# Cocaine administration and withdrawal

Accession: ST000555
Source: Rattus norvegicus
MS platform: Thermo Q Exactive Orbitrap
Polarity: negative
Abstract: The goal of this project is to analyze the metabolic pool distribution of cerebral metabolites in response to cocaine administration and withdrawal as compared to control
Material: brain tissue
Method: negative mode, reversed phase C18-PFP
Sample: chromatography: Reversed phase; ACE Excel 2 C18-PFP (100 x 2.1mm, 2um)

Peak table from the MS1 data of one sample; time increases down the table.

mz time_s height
527.6 335 1.8e4
665.7 335 1.7e4
934.1 335 1.7e4
644.7 335 1.4e4
519.4 335 1.4e4
577.6 335 1.3e4
113.0 335 1.2e4
448.6 335 1.2e4
439.4 335 1.1e4
960.2 335 8.8e3
735.0 335 8.4e3
757.0 335 8.2e3
427.3 335 8.0e3
700.5 335 7.9e3
131.0 335 6.4e3
593.3 335 6.1e3
861.3 335 3.8e4
761.6 335 2.4e4
431.0 335 2.4e4
670.7 335 2.3e4
429.4 335 1.9e4
774.6 335 1.8e4
662.6 335 1.6e4
641.3 335 1.6e4
640.6 335 1.5e4
983.2 335 1.4e4
556.6 335 1.4e4
793.8 335 1.4e4
996.7 335 1.2e4
841.4 335 1.1e4
826.1 335 1.1e4
418.4 335 1.0e4
348.4 335 9.6e3
482.9 335 8.9e3
550.2 335 8.5e3
964.0 335 7.7e3
901.1 335 3.2e4
691.2 335 2.8e4
672.0 335 2.5e4
811.6 335 2.3e4
820.3 335 2.3e4
900.1 335 2.3e4
632.1 335 2.1e4
614.6 335 2.1e4
764.9 335 1.8e4
481.4 335 1.7e4
984.6 335 1.6e4
968.0 335 1.5e4
895.2 335 1.4e4
535.5 335 1.4e4
573.0 335 1.2e4
165.1 335 1.2e4
980.1 335 1.2e4
507.7 335 1.1e4
986.0 335 1.1e4
449.4 335 1.0e4
642.8 335 9.5e3
312.4 335 8.7e3
878.2 336 3.5e4
659.3 336 2.8e4
957.5 336 2.8e4
685.0 336 2.6e4
848.7 336 2.3e4
932.4 336 2.1e4
343.0 336 1.8e4
706.5 336 1.7e4
322.5 336 1.7e4
595.7 336 1.7e4
474.4 336 1.7e4
688.2 336 1.6e4
918.2 336 1.6e4
289.1 336 1.5e4
384.3 336 1.5e4
928.2 336 1.4e4
677.5 336 1.4e4
493.5 336 1.3e4
169.1 336 1.2e4
401.2 336 1.1e4
514.4 336 9.7e3
377.3 336 8.4e3
487.4 336 7.2e3
109.1 336 6.1e3
629.4 336 4.3e4
601.1 336 3.8e4
628.5 336 3.6e4
744.0 336 3.4e4
660.7 336 3.4e4
231.2 336 2.9e4
466.3 336 2.8e4
373.3 336 2.7e4
718.6 336 2.7e4
884.3 336 2.7e4
397.2 336 2.6e4
251.1 336 2.2e4
945.8 336 2.2e4
450.3 336 2.1e4
606.9 336 2.1e4
730.1 336 2.0e4
973.1 336 2.0e4
943.2 336 2.0e4
417.4 336 1.9e4
572.0 336 1.9e4
539.3 336 1.9e4
988.3 336 1.6e4
982.7 336 1.6e4
807.0 336 1.6e4
187.1 336 1.3e4
872.2 336 1.3e4
385.5 336 1.2e4
908.7 336 1.2e4
217.2 336 1.1e4
248.2 336 1.1e4
341.6 336 1.1e4
822.3 336 1.1e4
906.5 336 1.1e4
707.2 336 1.1e4
755.7 336 1.0e4
843.1 336 1.0e4
424.4 336 8.1e3
197.1 336 7.1e3
155.1 336 7.0e3
569.6 337 4.1e4
721.6 337 3.5e4
671.0 337 3.0e4
799.2 337 2.8e4
579.1 337 2.6e4
695.6 337 2.4e4
369.4 337 2.4e4
825.2 337 2.4e4
382.5 337 2.2e4
994.6 337 2.1e4
451.2 337 2.1e4
263.2 337 2.0e4
963.1 337 1.7e4
461.4 337 1.7e4
213.2 337 1.7e4
750.5 337 1.6e4
624.7 337 1.5e4
185.1 337 1.5e4
460.3 337 1.4e4
846.1 337 1.4e4
972.0 337 1.4e4
337.5 337 1.4e4
618.9 337 1.3e4
882.0 337 1.3e4
802.7 337 1.1e4
678.0 337 1.0e4
699.6 337 8.9e3
97.0 337 6.6e3
715.5 337 4.1e4
464.5 337 3.9e4
811.7 337 2.6e4
773.6 337 2.4e4
563.6 337 2.3e4
453.4 337 2.2e4
184.1 337 2.1e4
465.3 337 2.0e4
607.8 337 1.9e4
931.8 337 1.8e4
946.5 337 1.8e4
655.5 337 1.7e4
905.0 337 1.6e4
579.4 337 1.4e4
596.4 337 1.3e4
323.3 337 1.3e4
547.5 337 1.1e4
951.3 337 1.1e4
467.6 337 1.1e4
939.1 337 1.1e4
370.5 337 1.1e4
813.2 337 7.8e3
506.4 337 5.7e3
452.4 338 3.9e4
517.5 338 3.6e4
510.6 338 3.1e4
886.8 338 2.4e4
592.1 338 2.3e4
859.1 338 1.9e4
914.1 338 1.8e4
852.6 338 1.7e4
746.6 338 1.5e4
95.0 338 1.3e4
250.4 338 1.1e4
571.0 338 9.5e3
87.0 338 8.2e3
842.7 338 7.6e3
158.2 338 6.7e3
733.7 338 6.4e3
612.4 338 5.7e3
798.1 338 3.1e4
810.6 338 2.6e4
225.2 338 2.3e4
591.5 338 2.1e4
702.7 338 1.5e4
701.7 338 1.5e4
221.1 338 9.6e3
436.3 338 8.4e3
880.4 338 7.6e3
587.6 338 7.3e3
808.5 338 6.2e3
694.9 338 6.0e3
378.4 338 5.9e3
613.4 338 5.8e3
354.9 338 3.9e4
883.4 338 2.4e4
593.0 338 2.0e4
938.5 338 1.4e4
650.8 338 9.6e3
926.3 338 9.3e3
983.8 338 8.2e3
161.0 338 8.2e3
965.3 338 6.5e3
973.9 338 6.3e3
752.7 338 6.2e3
122.0 338 6.0e3
674.8 339 2.4e4
855.4 339 1.9e4
356.0 339 1.6e4
781.4 339 1.4e4
856.8 339 1.4e4
762.6 339 1.1e4
228.5 339 9.7e3
784.5 339 8.4e3
838.5 339 7.7e3
829.6 339 6.8e3
770.8 339 5.9e3
958.8 339 4.1e4
676.7 339 1.6e4
690.8 339 1.3e4
413.2 339 1.2e4
678.5 339 9.0e3
885.5 339 7.9e3
673.7 340 3.0e4
393.5 340 2.7e4
289.2 340 2.1e4
667.6 340 2.0e4
555.4 340 1.7e4
718.5 340 1.7e4
903.0 340 1.5e4
915.0 340 1.4e4
776.6 340 1.3e4
368.7 340 1.3e4
520.6 340 9.0e3
909.6 340 8.6e3
806.7 340 8.2e3
976.2 340 7.8e3
530.5 340 7.2e3
264.4 340 6.3e3
682.8 340 3.6e4
583.9 340 3.2e4
393.1 340 3.1e4
380.7 340 2.1e4
658.9 340 2.0e4
412.2 340 1.9e4
742.7 340 1.2e4
985.8 340 1.0e4
883.7 340 1.0e4
605.7 340 9.9e3
367.5 340 9.7e3
455.4 340 9.7e3
984.4 340 8.8e3
533.6 340 8.2e3
669.8 340 8.0e3
271.3 340 7.4e3
639.3 340 6.2e3
201.1 340 6.2e3
443.4 340 5.7e3
891.2 341 2.4e4
993.1 341 1.8e4
348.6 341 1.2e4
651.8 341 9.3e3
609.4 341 9.0e3
708.5 341 7.6e3
858.6 341 7.3e3
379.5 341 2.4e4
536.4 341 2.3e4
407.4 341 2.0e4
931.2 341 1.6e4
410.5 341 1.4e4
915.9 341 1.4e4
528.4 341 1.4e4
856.5 341 1.3e4
929.2 341 1.3e4
670.2 341 9.8e3
839.8 341 9.5e3
698.8 341 9.3e3
495.4 341 8.0e3
804.8 341 8.0e3
772.5 341 6.2e3
575.9 341 1.9e4
903.5 341 1.9e4
637.9 341 1.6e4
795.6 341 1.4e4
945.3 341 1.4e4
744.5 341 1.2e4
641.2 341 1.1e4
620.0 341 1.1e4
943.7 341 9.4e3
269.3 341 8.7e3
906.3 341 8.0e3
522.6 341 7.7e3
512.7 341 7.6e3
985.1 341 7.4e3
989.1 341 7.2e3
785.6 341 6.9e3
411.2 342 2.2e4
327.3 342 1.9e4
919.0 342 1.4e4
923.8 342 1.2e4
764.4 342 1.1e4
807.3 342 1.1e4
608.7 342 1.1e4
947.3 342 9.8e3
293.3 342 9.5e3
439.1 342 9.2e3
679.1 342 8.7e3
803.6 342 8.5e3
971.5 342 8.3e3
793.9 342 6.3e3
997.2 342 5.7e3
531.5 342 3.4e4
115.0 342 1.8e4
828.6 342 1.3e4
827.4 342 1.2e4
567.4 342 1.1e4
537.6 342 8.9e3
925.8 342 8.6e3
961.0 342 8.4e3
736.6 342 8.2e3
723.7 342 6.5e3
580.2 343 3.4e4
964.4 343 2.8e4
594.1 343 2.7e4
835.6 343 2.3e4
912.2 343 1.9e4
607.1 343 1.2e4
912.8 343 1.0e4
681.7 343 9.7e3
936.5 343 9.1e3
952.2 343 8.8e3
558.4 343 8.3e3
968.2 343 8.2e3
381.3 343 7.9e3
933.3 343 7.8e3
786.6 343 7.7e3
551.6 343 7.5e3
949.4 343 7.5e3
709.1 343 7.4e3
732.5 343 7.0e3
755.4 343 6.4e3
507.4 343 5.6e3
898.1 343 3.3e4
900.7 343 2.8e4
251.2 343 2.1e4
937.9 343 1.1e4
778.6 343 6.1e3
841.6 343 5.6e3
335.4 344 3.5e4
764.7 344 2.2e4
280.4 344 1.9e4
245.3 344 1.1e4
972.4 344 9.1e3
642.3 344 8.7e3
669.4 344 7.8e3
802.2 344 7.4e3
808.5 344 5.9e3
543.6 344 2.8e4
500.3 344 1.3e4
595.4 344 1.1e4
394.1 344 9.3e3
689.6 344 8.3e3
600.4 344 7.1e3
956.1 344 2.3e4
575.9 344 1.9e4
942.3 344 1.2e4
574.5 344 1.1e4
598.3 344 1.0e4
323.2 344 8.3e3
165.1 344 6.1e3
158.1 344 5.9e3
536.4 345 1.8e4
964.9 345 1.7e4
698.5 345 1.1e4
641.6 345 9.9e3
541.1 345 7.6e3
893.4 345 7.1e3
880.7 345 6.2e3
457.3 345 5.9e3
663.4 345 5.8e3
973.4 345 5.7e3
347.4 345 2.6e4
582.5 345 1.9e4
676.8 345 1.7e4
658.5 345 1.7e4
631.1 345 1.6e4
774.8 345 1.4e4
924.6 345 1.4e4
711.3 345 1.4e4
588.3 345 1.4e4
954.2 345 1.3e4
